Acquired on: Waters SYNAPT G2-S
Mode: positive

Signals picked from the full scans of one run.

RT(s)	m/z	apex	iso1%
150	116.975	2.2e2	-
150	189.938	1.6e2	-
150	127.956	1.3e2	-
150	158.960	8.7e1	-
150	182.027	6.2e1	-
153	118.087	2.6e2	-
153	114.960	1.7e2	-
153	309.936	1.3e2	-
153	177.957	1.2e2	-
153	269.913	1.1e2	-
153	144.993	9.0e1	-
153	98.984	1.7e2	-
153	250.953	1.2e2	-
153	125.973	8.3e1	-
154	243.886	1.1e2	-
154	173.930	9.6e1	-
155	179.104	1.4e2	-
155	279.862	1.4e2	-
155	141.000	1.2e2	-
155	200.855	5.9e1	-
155	246.861	4.1e2	-
155	214.917	3.0e2	-
155	218.929	2.1e2	-
155	262.855	1.6e2	-
156	142.964	3.2e2	-
156	133.926	1.3e2	-
156	261.908	1.1e2	-
157	102.013	3.2e2	-
157	111.968	3.0e2	-
157	173.077	2.9e2	-
157	171.149	1.7e2	-
157	138.970	1.7e2	-
157	86.019	1.4e2	-
157	219.898	1.4e2	-
157	93.001	1.2e2	-
157	223.907	1.1e2	-
157	179.923	1.0e2	-
157	303.877	8.2e1	-
158	124.955	2.2e2	-
158	78.984	1.3e2	-
158	90.976	7.8e1	-
158	130.008	1.6e2	-
158	247.890	1.1e2	-
158	145.033	1.1e2	-
159	190.933	2.2e2	-
159	166.957	1.7e2	-
159	262.859	1.5e2	-
159	70.942	1.4e2	-
159	193.904	1.1e2	-
159	296.841	8.2e1	-
159	270.886	7.2e1	-
160	137.964	3.8e2	-
160	139.962	2.6e2	-
160	142.965	2.0e2	-
160	126.986	1.7e2	-
160	191.916	1.2e2	-
160	138.989	1.1e2	-
160	116.028	9.1e1	-
161	114.966	3.6e2	-
161	170.977	3.2e2	-
161	195.912	3.2e2	-
161	141.935	1.5e2	-
162	118.086	2.0e2	-
162	170.990	1.0e2	-
162	413.268	8.9e1	-
163	95.973	3.3e2	-
163	112.956	1.6e2	-
163	236.934	1.4e2	-
165	99.969	2.4e2	-
165	166.956	2.1e2	-
165	162.937	1.4e2	-
165	279.863	1.3e2	-
165	347.815	1.2e2	-
165	92.966	9.1e1	-
166	131.083	2.0e2	-
166	392.812	1.4e2	-
166	102.954	7.4e1	-
166	103.961	6.7e1	-
167	258.885	2.5e2	-
167	143.959	1.3e2	-
167	303.881	7.4e1	-
167	187.124	6.7e1	-
167	217.860	2.4e2	-
167	125.985	2.3e2	-
168	104.008	3.2e2	-
168	141.983	2.8e2	-
168	241.885	2.8e2	-
168	429.236	1.7e2	-
168	93.974	1.3e2	-
168	158.974	1.1e2	-
169	98.970	2.5e2	-
169	150.914	1.6e2	-
169	142.958	1.3e2	-
169	130.965	1.2e2	-
169	170.097	1.1e2	-
169	181.932	3.5e2	-
169	131.929	3.2e2	-
169	230.891	3.2e2	-
169	209.932	1.4e2	-
169	103.955	1.2e2	-
170	192.939	2.7e2	-
170	242.886	9.3e1	-
170	222.959	9.0e1	-
170	78.984	8.7e1	-
170	241.878	7.0e1	-
172	149.025	2.5e2	-
172	161.012	2.2e2	-
172	194.938	1.6e2	-
172	232.942	9.1e1	-
172	162.934	6.3e1	-
172	309.932	1.5e2	-
173	301.071	2.0e2	-
173	154.982	1.5e2	-
173	218.925	1.0e2	-
173	179.926	9.7e1	-
173	186.939	9.2e1	-
174	137.964	3.9e2	-
174	209.926	3.4e2	-
174	179.917	1.5e2	-
174	98.983	1.1e2	-
174	173.929	1.1e2	-
174	197.127	9.7e1	-
174	236.935	1.8e2	-
174	175.919	1.1e2	-
174	269.915	1.1e2	-
174	156.962	9.8e1	-
175	184.992	2.2e2	-
175	142.960	1.9e2	-
175	181.106	1.2e2	-
175	116.028	9.1e1	-
175	124.975	7.9e1	-
177	241.882	4.6e2	-
177	280.097	4.2e2	31
177	118.086	2.0e2	-
177	218.867	1.8e2	-
177	190.931	1.6e2	-
178	145.035	1.1e2	-
178	158.960	8.7e1	-
178	156.889	8.4e1	-
178	134.942	2.1e2	-
178	178.908	1.3e2	-
178	277.878	1.2e2	-
178	262.860	1.1e2	-
178	138.990	1.0e2	-
179	156.042	2.7e2	-
179	133.928	2.3e2	-
179	112.953	1.6e2	-
179	168.956	8.7e1	-
179	202.893	7.9e1	-
180	189.934	2.3e2	-
180	217.857	1.7e2	-
180	141.002	1.6e2	-
181	86.953	1.6e2	-
181	105.033	9.0e1	-
182	138.972	1.9e2	-
182	186.900	8.1e1	-
182	258.880	7.2e1	-
183	214.916	2.9e2	-
183	130.965	1.1e2	-
183	136.919	9.0e1	-
183	185.893	8.2e1	-
183	134.994	5.5e1	-
184	219.936	1.7e2	-
184	209.979	5.8e1	-
184	241.882	3.5e2	-
184	100.931	2.9e2	-
184	177.956	1.4e2	-
184	242.880	1.4e2	-
184	130.008	1.1e2	-
184	175.921	1.1e2	-
184	92.966	8.8e1	-
185	170.977	3.0e2	-
185	177.948	1.6e2	-
185	96.972	1.1e2	-
185	428.034	1.1e2	-
186	114.984	1.9e2	-
186	244.866	1.3e2	-
187	230.885	3.1e2	-
187	114.964	1.7e2	-
187	209.931	1.3e2	-
188	142.961	2.2e2	-
188	201.865	1.3e2	-
190	136.931	4.4e2	-
190	192.948	3.3e2	-
190	141.935	2.3e2	-
190	161.011	1.7e2	-
190	190.935	1.6e2	-
190	110.009	1.4e2	-
190	140.068	1.0e2	-
191	100.933	2.1e2	-
191	154.980	1.9e2	-
191	118.086	1.6e2	-
191	90.976	1.0e2	-
191	333.811	7.7e1	-
192	309.937	1.5e2	-
192	126.987	1.5e2	-
192	261.907	1.2e2	-
193	101.964	1.7e2	-
193	301.074	1.4e2	-
193	161.095	1.3e2	-
